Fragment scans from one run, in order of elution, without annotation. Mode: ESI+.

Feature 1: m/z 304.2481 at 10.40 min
DOMINANT (over 50%) | 111.116; 69.070
MINOR (5 to 20%) | 199.168; 55.054
TRACE (up to 5%) | 53.002

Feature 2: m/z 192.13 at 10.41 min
DOMINANT (over 50%) | 86.060
MINOR (5 to 20%) | 147.077; 69.033

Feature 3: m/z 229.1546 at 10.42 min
DOMINANT (over 50%) | 229.153; 70.065
MAJOR (20 to 50%) | 142.086
MINOR (5 to 20%) | 96.081; 60.081; 58.065
TRACE (up to 5%) | 114.055

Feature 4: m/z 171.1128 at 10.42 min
DOMINANT (over 50%) | 171.113; 125.108
MINOR (5 to 20%) | 108.080; 84.081; 72.045; 57.058
TRACE (up to 5%) | 154.087

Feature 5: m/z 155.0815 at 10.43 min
DOMINANT (over 50%) | 155.082
MAJOR (20 to 50%) | 110.084; 109.076
MINOR (5 to 20%) | 114.091; 114.066; 111.092; 109.040; 95.060; 81.045; 68.050

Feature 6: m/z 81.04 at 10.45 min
DOMINANT (over 50%) | 54.034
MAJOR (20 to 50%) | 53.998

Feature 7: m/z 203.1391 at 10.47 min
DOMINANT (over 50%) | 100.075
MAJOR (20 to 50%) | 203.138
MINOR (5 to 20%) | 162.077; 126.092; 98.060; 72.044; 58.065

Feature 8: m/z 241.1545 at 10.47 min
DOMINANT (over 50%) | 241.153
MAJOR (20 to 50%) | 58.065
MINOR (5 to 20%) | 84.081; 70.065
TRACE (up to 5%) | 196.096; 128.107; 125.108; 98.096

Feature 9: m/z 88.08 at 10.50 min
DOMINANT (over 50%) | 88.076; 70.065

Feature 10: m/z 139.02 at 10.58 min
DOMINANT (over 50%) | 56.965

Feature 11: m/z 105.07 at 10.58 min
DOMINANT (over 50%) | 59.069
MAJOR (20 to 50%) | 58.066

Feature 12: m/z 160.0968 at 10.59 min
DOMINANT (over 50%) | 160.097
MAJOR (20 to 50%) | 88.075
MINOR (5 to 20%) | 58.066
TRACE (up to 5%) | 102.055; 70.065

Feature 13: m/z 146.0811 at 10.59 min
DOMINANT (over 50%) | 146.082; 100.075; 82.065

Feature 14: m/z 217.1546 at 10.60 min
DOMINANT (over 50%) | 217.153; 84.081
MINOR (5 to 20%) | 175.145; 130.123; 130.087; 67.054; 56.050
TRACE (up to 5%) | 85.064

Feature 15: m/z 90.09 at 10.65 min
DOMINANT (over 50%) | 90.091; 72.081
MINOR (5 to 20%) | 70.065

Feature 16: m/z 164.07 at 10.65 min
DOMINANT (over 50%) | 147.048; 100.024; 61.011
MAJOR (20 to 50%) | 119.016; 118.035; 87.044
MINOR (5 to 20%) | 141.051; 123.040; 101.006; 73.011

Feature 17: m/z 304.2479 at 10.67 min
DOMINANT (over 50%) | 111.116; 69.070
MINOR (5 to 20%) | 199.168; 55.054
TRACE (up to 5%) | 53.002

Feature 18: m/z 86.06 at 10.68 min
DOMINANT (over 50%) | 86.060; 69.070
MAJOR (20 to 50%) | 79.630; 66.471; 63.498; 62.754; 59.474

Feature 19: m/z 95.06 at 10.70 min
DOMINANT (over 50%) | 95.060; 54.034; 53.998
MAJOR (20 to 50%) | 68.050

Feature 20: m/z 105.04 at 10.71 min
DOMINANT (over 50%) | 59.069
MAJOR (20 to 50%) | 58.066
TRACE (up to 5%) | 59.957

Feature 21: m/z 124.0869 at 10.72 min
DOMINANT (over 50%) | 124.087
MAJOR (20 to 50%) | 83.060
MINOR (5 to 20%) | 97.076; 96.069; 56.050
TRACE (up to 5%) | 109.063; 81.045

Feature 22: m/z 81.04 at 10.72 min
DOMINANT (over 50%) | 54.034
MAJOR (20 to 50%) | 53.998

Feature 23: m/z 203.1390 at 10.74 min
DOMINANT (over 50%) | 100.076
MAJOR (20 to 50%) | 203.138
MINOR (5 to 20%) | 126.092; 98.060; 72.045; 58.065
TRACE (up to 5%) | 185.128

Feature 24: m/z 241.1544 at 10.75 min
DOMINANT (over 50%) | 241.153
MAJOR (20 to 50%) | 58.066
MINOR (5 to 20%) | 84.081; 70.065
TRACE (up to 5%) | 196.096; 168.101; 128.107; 98.096

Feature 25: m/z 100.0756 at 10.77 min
DOMINANT (over 50%) | 82.065
MAJOR (20 to 50%) | 100.075
MINOR (5 to 20%) | 72.081; 67.042

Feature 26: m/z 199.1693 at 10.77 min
DOMINANT (over 50%) | 111.117; 69.070
MINOR (5 to 20%) | 71.049; 55.055; 53.003

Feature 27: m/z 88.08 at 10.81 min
DOMINANT (over 50%) | 70.065

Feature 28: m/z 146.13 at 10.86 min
DOMINANT (over 50%) | 100.076; 82.065

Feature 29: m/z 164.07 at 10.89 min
DOMINANT (over 50%) | 147.048; 100.024; 61.011
MAJOR (20 to 50%) | 119.016; 118.035
MINOR (5 to 20%) | 141.051; 123.041; 101.006; 87.044; 73.011

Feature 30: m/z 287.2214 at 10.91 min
DOMINANT (over 50%) | 111.117; 69.070
MINOR (5 to 20%) | 55.055; 53.003

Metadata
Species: Homo sapiens
Mass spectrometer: Q Exactive
Study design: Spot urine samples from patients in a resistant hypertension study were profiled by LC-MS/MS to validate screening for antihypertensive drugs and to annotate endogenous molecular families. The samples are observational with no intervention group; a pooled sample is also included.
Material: urine
Clinical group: resistant hypertension patients
Smoking: NonSmoker
Extract: chloroform/methanol/water (1:3:1)
Method: pHILIC, Q Exactive, positive mode MS/MS
Data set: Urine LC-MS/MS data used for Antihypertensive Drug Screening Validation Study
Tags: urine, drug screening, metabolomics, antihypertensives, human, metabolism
